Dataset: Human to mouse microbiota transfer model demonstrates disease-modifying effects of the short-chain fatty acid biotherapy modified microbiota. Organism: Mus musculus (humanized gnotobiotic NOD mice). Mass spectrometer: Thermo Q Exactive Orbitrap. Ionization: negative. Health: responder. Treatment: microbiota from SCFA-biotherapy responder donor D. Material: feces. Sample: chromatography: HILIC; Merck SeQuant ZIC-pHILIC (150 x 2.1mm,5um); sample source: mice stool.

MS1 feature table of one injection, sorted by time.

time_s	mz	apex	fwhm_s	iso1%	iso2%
451	249.6512	2.6e6	13	-	-
451	455.1011	8.4e5	7	-	-
451	112.9854	7.2e5	23	-	-
451	381.1920	6.9e5	6	-	-
451	409.1903	6.2e5	5	-	-
451	531.2987	5.2e5	17	-	-
451	259.6644	5.1e5	6	-	-
451	295.6573	4.8e5	10	-	-
451	130.9310	4.4e5	8	-	-
451	292.9973	4.4e5	5	-	-
451	403.2482	3.8e5	6	-	-
451	611.2562	2.3e6	5	33	-
451	264.1380	2.0e6	4	-	-
451	276.1379	1.6e6	5	42	-
451	330.2028	1.5e6	7	-	-
451	204.0913	1.4e6	5	-	-
451	116.9343	1.3e6	13	-	-
451	349.1409	1.3e6	4	-	-
451	425.2897	1.2e6	5	-	-
451	471.2415	1.2e6	6	-	-
451	154.0872	1.1e6	6	-	-
451	410.2884	1.1e6	4	-	-
451	285.1130	1.0e6	5	-	-
451	815.5644	9.8e5	5	-	-
451	157.0868	8.5e5	9	-	-
451	297.1456	8.4e5	4	-	-
451	275.1307	8.2e5	7	-	-
451	403.2002	7.9e5	6	-	-
451	942.5123	7.7e5	5	-	-
451	371.2291	7.3e5	4	-	-
451	164.0350	7.3e5	4	-	-
451	253.1084	7.2e5	4	-	-
451	301.1440	7.2e5	9	-	-
451	353.1960	6.6e5	4	-	-
451	129.0918	6.1e5	6	-	-
451	336.1564	6.0e5	4	-	-
451	347.2437	5.7e5	5	-	-
451	471.3111	5.3e5	7	-	-
451	293.0671	5.2e5	6	-	-
451	277.1555	4.9e5	6	-	-
451	101.8199	4.4e5	4	-	-
452	114.9361	2.5e6	14	-	-
452	403.0964	1.6e6	5	-	-
452	164.1129	1.2e6	4	-	-
452	411.2382	9.5e5	5	-	-
452	125.8996	9.2e5	7	-	-
452	425.2177	8.8e5	6	-	-
452	494.6957	8.5e5	8	-	-
452	327.1350	8.5e5	5	-	-
452	941.5095	7.8e5	12	-	-
452	515.3301	6.8e5	19	-	-
452	446.1566	6.7e5	5	-	-
452	331.0826	5.9e5	5	-	-
452	639.3116	5.6e5	5	-	-
452	87.6726	4.8e5	5	-	-
453	619.2959	7.0e5	5	-	-
453	265.0378	5.6e5	5	-	-
453	232.0597	5.6e5	5	-	-
453	229.1190	5.0e5	7	-	-
453	209.0123	4.9e5	6	-	-
453	259.0455	4.8e5	6	-	-
453	91.0219	3.5e5	7	-	-
454	243.1711	1.9e6	10	-	-
454	123.9019	1.3e6	10	-	-
454	353.1723	6.0e5	4	-	-
455	487.3058	1.3e6	17	-	-
455	271.0601	1.2e6	12	-	-
456	259.1300	2.5e6	8	-	-
456	272.1363	1.7e6	6	-	-
457	241.0356	2.7e6	9	-	-
457	299.1283	2.4e6	5	-	-
457	640.1590	2.0e6	14	-	-
457	233.0929	1.9e6	9	-	-
457	332.1217	1.8e6	9	-	-
457	306.0980	1.4e6	8	-	-
457	367.1021	1.2e6	10	-	-
457	271.1295	1.1e6	10	-	-
457	274.0656	9.9e5	6	-	-
458	334.0930	2.5e6	9	-	-
458	277.1222	2.5e6	8	-	-
458	214.0720	2.4e6	11	-	-
458	317.1388	2.4e6	9	-	-
458	151.0581	2.4e6	8	-	-
458	355.1021	2.2e6	6	-	-
458	378.1189	2.1e6	8	-	-
458	308.1135	2.0e6	6	-	-
458	153.0557	1.9e6	10	-	-
458	354.1190	1.8e6	8	-	-
458	236.0917	1.7e6	5	-	-
458	215.0928	1.7e6	10	-	-
458	280.1185	1.5e6	5	-	-
458	352.1031	1.4e6	7	-	-
458	273.0985	1.4e6	7	-	-
458	209.0817	1.4e6	7	-	-
458	292.0828	1.4e6	9	-	-
458	417.0820	1.3e6	13	-	-
458	203.0924	1.1e6	7	-	-
458	390.1664	1.0e6	6	-	-
459	337.0923	2.8e6	7	-	-
459	541.1711	2.7e6	7	-	-
459	128.0174	2.7e6	5	-	-
459	280.0592	2.7e6	5	-	-
459	389.1906	2.7e6	5	-	-
459	286.0931	2.6e6	6	-	-
459	511.1596	2.6e6	10	-	-
459	364.1875	2.6e6	5	-	-
459	255.0876	2.5e6	7	-	-
459	243.1603	2.5e6	5	-	-
459	263.0704	2.4e6	7	-	-
459	341.0870	2.4e6	14	-	-
459	192.0665	2.4e6	6	-	-
459	228.0880	2.3e6	7	-	-
459	350.1719	2.3e6	6	-	-
459	240.0877	2.2e6	8	-	-
459	210.0770	2.2e6	8	-	-
459	202.0178	2.2e6	4	-	-
459	273.1701	2.2e6	4	-	-
459	248.0577	2.2e6	5	-	-
459	313.0925	2.1e6	9	-	-
459	245.1029	2.1e6	7	-	-
459	540.2554	2.1e6	5	-	-
459	299.1493	2.1e6	7	-	-
459	280.0824	2.1e6	8	-	-
459	234.1094	2.1e6	5	-	-
459	209.0459	2.0e6	6	-	-
459	380.1346	2.0e6	6	-	-
459	180.0666	2.0e6	6	-	-
459	197.0928	2.0e6	7	-	-
459	139.0400	1.9e6	9	-	-
459	356.1826	1.9e6	5	-	-
459	295.0821	1.9e6	8	-	-
459	154.0508	1.9e6	5	-	-
459	170.0821	1.9e6	7	-	-
459	466.2913	1.9e6	5	-	-
459	297.0975	1.9e6	6	-	-
459	399.1665	1.9e6	12	-	-
459	183.0662	1.9e6	6	-	-
459	515.3000	1.9e6	7	-	-
459	234.0771	1.9e6	8	-	-
459	347.1136	1.8e6	8	-	-
459	167.0349	1.8e6	9	-	-
459	367.2489	1.8e6	8	-	-
459	324.1566	1.8e6	7	-	-
459	255.1240	1.8e6	4	-	-
459	278.1031	1.8e6	8	-	-
459	421.1600	1.7e6	8	-	-
459	195.0858	1.7e6	6	-	-
459	351.2170	1.7e6	11	-	-
459	338.1237	1.7e6	7	-	-
459	401.2173	1.6e6	6	-	-
459	123.0451	1.6e6	7	-	-
459	229.1446	1.6e6	6	-	-
459	171.0662	1.6e6	9	-	-
459	365.1350	1.6e6	8	-	-
459	119.0171	1.6e6	7	-	-
459	421.2097	1.6e6	5	-	-
459	317.0871	1.6e6	7	-	-
459	365.1951	1.6e6	7	-	-
459	340.1034	1.5e6	9	-	-
459	254.0666	1.5e6	11	-	-
459	327.1001	1.5e6	8	-	-
459	131.0349	1.5e6	5	-	-
459	211.0811	1.5e6	7	-	-
459	302.0880	1.5e6	7	-	-
459	389.0513	1.5e6	8	-	-
459	157.0505	1.4e6	10	-	-
459	348.1096	1.4e6	7	-	-
459	357.1919	1.4e6	6	-	-
459	183.0299	1.4e6	11	-	-
459	296.1136	1.4e6	10	-	-
459	394.1147	1.4e6	9	-	-
459	357.1184	1.4e6	6	-	-
459	298.1771	1.4e6	5	-	-
459	162.0229	1.3e6	6	-	-
459	213.0878	1.3e6	34	-	-
459	322.0932	1.3e6	11	-	-
459	375.2005	1.3e6	7	-	-
459	200.0564	1.3e6	6	-	-
459	189.0316	1.2e6	6	-	-
459	301.2014	1.2e6	5	-	-
459	267.1347	1.2e6	5	-	-
460	237.0405	2.6e6	13	-	-
460	213.0407	2.4e6	7	-	-
460	128.0352	2.4e6	8	-	-
460	380.1822	2.4e6	8	-	-
460	222.0904	2.3e6	8	-	-
460	203.0834	2.2e6	8	-	-
460	301.0562	2.2e6	8	-	-
460	238.0716	2.2e6	7	-	-
460	289.1657	2.2e6	20	-	-
460	505.1413	2.1e6	5	-	-
460	220.0623	2.1e6	6	-	-
460	223.1084	2.1e6	5	-	-
460	290.1036	2.0e6	7	-	-
460	255.0514	2.0e6	8	-	-
460	261.1129	2.0e6	8	-	-
460	182.0459	1.9e6	7	-	-
460	246.0772	1.9e6	9	-	-
460	208.0615	1.9e6	9	-	-
460	225.1127	1.9e6	8	-	-
460	475.1295	1.9e6	6	-	-
460	237.0771	1.9e6	7	-	-
460	533.2605	1.9e6	5	-	-
460	222.0771	1.8e6	14	-	-
460	266.0670	1.8e6	7	-	-
460	153.0669	1.8e6	5	-	-
460	170.0458	1.8e6	6	-	-
460	244.0827	1.8e6	9	-	-
460	311.0771	1.8e6	9	-	-
460	318.1476	1.8e6	7	-	-
460	315.1424	1.8e6	6	-	-
460	267.0875	1.8e6	8	-	-
460	236.0564	1.8e6	9	-	-
460	363.1800	1.8e6	8	-	-
460	377.1346	1.7e6	6	-	-
460	371.0974	1.7e6	8	-	-
460	300.1085	1.7e6	6	-	-
460	319.1298	1.7e6	6	-	-
460	183.0773	1.7e6	7	-	-
460	210.0407	1.7e6	8	-	-
460	547.2766	1.7e6	7	-	-
460	200.0927	1.7e6	10	-	-
460	353.0874	1.6e6	9	-	-
460	467.1937	1.6e6	9	-	-
460	389.1629	1.6e6	6	-	-
460	284.0776	1.6e6	7	-	-
460	321.1096	1.6e6	6	-	-
460	175.0611	1.5e6	8	-	-
460	247.0820	1.5e6	9	-	-
460	224.6087	1.5e6	8	-	-
460	155.0349	1.5e6	9	-	-
460	314.1717	1.5e6	9	-	-
460	120.0124	1.5e6	5	-	-
460	279.1226	1.5e6	6	-	-
460	124.0403	1.5e6	10	-	-
460	137.0243	1.5e6	9	-	-
460	389.1241	1.5e6	12	-	-
460	281.0669	1.4e6	9	-	-
460	150.0973	1.3e6	6	-	-
460	246.0985	1.3e6	7	-	-
460	194.0459	1.2e6	9	-	-
461	260.1136	2.5e6	8	-	-
461	256.0827	2.4e6	8	-	-
461	213.0768	2.3e6	9	-	-
461	189.0767	2.2e6	8	-	-
461	156.0665	2.1e6	16	-	-
461	305.0877	2.0e6	7	-	-
461	289.0930	2.0e6	10	-	-
461	247.1188	2.0e6	10	-	-
461	375.1080	1.9e6	9	-	-
461	166.0510	1.8e6	7	-	-
461	229.1080	1.7e6	21	-	-
461	215.1034	1.6e6	7	-	-
461	266.1030	1.6e6	5	-	-
461	217.1081	1.5e6	12	-	-
461	259.1181	1.5e6	7	-	-
461	320.1344	1.4e6	8	-	-
461	245.1139	1.4e6	10	-	-
461	318.0657	1.3e6	9	-	-
461	283.0823	1.2e6	10	-	-
461	231.0510	2.7e6	12	-	-
461	212.0562	2.4e6	21	-	-
461	266.1266	2.0e6	8	-	-
461	235.0278	1.8e6	5	-	-
461	289.0389	1.7e6	10	-	-
461	349.0232	1.5e6	8	-	-
462	171.0297	2.2e6	11	-	-
462	357.0800	1.3e6	5	-	-
462	367.1614	9.2e5	15	-	-
463	147.0656	2.5e6	31	-	-
463	277.0714	1.8e6	14	-	-
463	150.0558	1.3e6	9	-	-
463	219.1234	1.2e6	16	-	-
463	217.0353	1.1e6	5	-	-
463	451.3282	7.2e5	14	-	-
464	168.0122	6.7e5	7	-	-
464	243.0740	6.7e5	8	-	-
464	212.9894	6.4e5	7	-	-
464	285.0404	6.2e5	20	-	-
464	527.1552	5.1e5	5	-	-
465	549.2366	2.7e6	10	29	-
465	289.0633	1.9e6	26	-	-
465	509.2180	1.2e6	8	-	-
465	134.0369	5.4e5	9	-	-
465	274.0929	5.2e5	27	-	-
466	134.0610	1.1e6	10	-	-
466	265.1071	9.7e5	12	-	-
466	282.2519	7.7e5	47	-	-
466	114.9361	6.5e5	38	-	-
466	254.1336	4.4e5	5	-	-
467	249.0880	1.7e6	14	-	-
467	256.2361	6.9e5	10	-	-
468	350.0884	1.6e6	13	-	-
468	241.2172	1.3e6	125	-	-
468	580.1370	4.4e5	20	-	-
469	232.1183	1.0e6	19	-	-
469	387.1290	6.6e5	12	-	-
469	426.1598	5.2e5	14	-	-
469	340.1391	3.3e5	16	-	-
470	227.2014	7.2e5	133	-	-
470	493.0974	5.2e5	9	-	-
470	226.0177	4.2e5	10	-	-
470	239.1029	4.2e5	53	-	-
470	396.1017	4.1e5	20	-	-
470	116.9344	4.0e5	11	-	-
470	256.0939	2.3e6	14	-	-
470	165.0323	1.6e6	14	-	-
470	600.8160	5.7e5	12	-	-
470	138.0196	5.3e5	12	-	-
470	290.0673	5.3e5	9	-	-
470	368.1342	3.7e5	50	-	-
471	245.0589	1.1e6	10	-	-
471	123.9019	1.1e6	151	-	-
471	459.1291	9.4e5	14	-	-
471	363.1451	8.8e5	19	-	-
471	380.0984	7.6e5	27	-	-
471	291.0491	4.2e5	10	-	-
472	211.0721	2.0e6	31	-	-
472	491.1253	1.4e6	13	-	-
472	349.1514	1.0e6	21	-	-
472	269.1143	5.6e5	22	-	-
472	185.0816	3.8e5	21	-	-
472	433.1262	2.9e5	9	-	-
473	218.0125	1.4e6	10	-	-
473	267.1458	1.4e6	28	-	-
473	261.0981	5.2e5	62	-	-
473	234.0882	4.9e5	31	-	-
473	254.1145	4.1e5	31	-	-
473	374.1343	3.9e5	10	-	-
473	137.0354	3.8e5	13	-	-
474	129.0556	2.0e6	16	-	-
474	122.0407	8.0e5	14	-	-
474	203.0351	6.3e5	11	-	-
474	284.0776	5.2e5	25	-	-
474	360.1091	4.2e5	6	-	-
474	406.1976	3.6e5	6	-	-
474	331.1496	3.2e5	6	-	-
474	321.0281	3.2e5	7	-	-
475	554.1395	2.1e6	14	-	-
475	187.0377	8.5e5	11	-	-
475	189.0556	6.9e5	12	-	-
475	207.0661	5.6e5	24	-	-
475	134.0471	5.2e5	14	-	-
475	315.1076	4.1e5	23	-	-
475	349.0234	4.0e5	12	-	-
475	353.0866	3.5e5	12	-	-
475	85.0292	3.3e5	6	-	-
475	272.1130	2.8e5	17	-	-
476	165.0700	1.5e6	12	-	-
476	165.0672	1.2e6	12	-	-
476	358.1981	1.2e6	43	-	-
476	253.1079	1.0e6	14	-	-
476	109.0405	5.3e5	15	-	-
476	352.1511	4.6e5	18	-	-
476	319.1703	4.3e5	28	-	-
476	273.1337	4.2e5	5	-	-
476	223.0718	3.7e5	5	-	-
476	123.0325	3.5e5	12	-	-
476	325.1397	3.4e5	7	-	-
476	303.1082	3.3e5	6	-	-
476	739.4950	3.1e5	13	-	-
477	318.1090	2.1e6	15	-	-
477	293.1756	1.0e6	155	-	-
477	153.0304	7.9e5	14	-	-
477	184.0437	5.4e5	19	-	-
477	230.1030	4.9e5	50	-	-
477	118.0409	4.5e5	9	-	-
477	203.0832	4.3e5	6	-	-
477	171.5876	3.3e5	6	-	-
477	359.1454	3.2e5	12	-	-
478	181.0174	1.7e6	16	-	-
478	432.1224	1.3e6	16	-	-
478	165.0744	6.8e5	13	-	-
478	178.5953	6.5e5	22	-	-
478	379.1747	5.2e5	5	-	-
478	403.1234	4.5e5	25	-	-
478	251.0767	4.3e5	15	-	-
478	227.0759	4.1e5	15	-	-
479	329.1826	1.4e6	28	-	-
479	139.0035	9.0e5	35	-	-
479	128.0715	6.2e5	15	-	-
479	412.1549	4.4e5	19	-	-
479	366.1182	4.3e5	11	-	-
479	359.1934	4.0e5	59	-	-
479	201.1135	3.8e5	26	-	-
480	190.0798	1.4e6	16	-	-
480	201.0225	6.7e5	11	-	-
480	465.2354	5.9e5	32	-	-
480	555.1420	5.7e5	19	-	-
480	317.0860	4.1e5	28	-	-
480	169.0174	3.7e5	9	-	-
480	153.0190	3.6e5	11	-	-
480	164.0352	3.4e5	16	-	-
480	266.0898	3.2e5	10	-	-
480	288.1559	2.6e6	42	-	-
480	262.0860	1.1e6	14	-	-
480	401.0869	7.0e5	12	-	-
480	122.0107	4.8e5	7	-	-
480	520.2106	4.3e5	26	-	-
480	365.0823	4.2e5	9	-	-
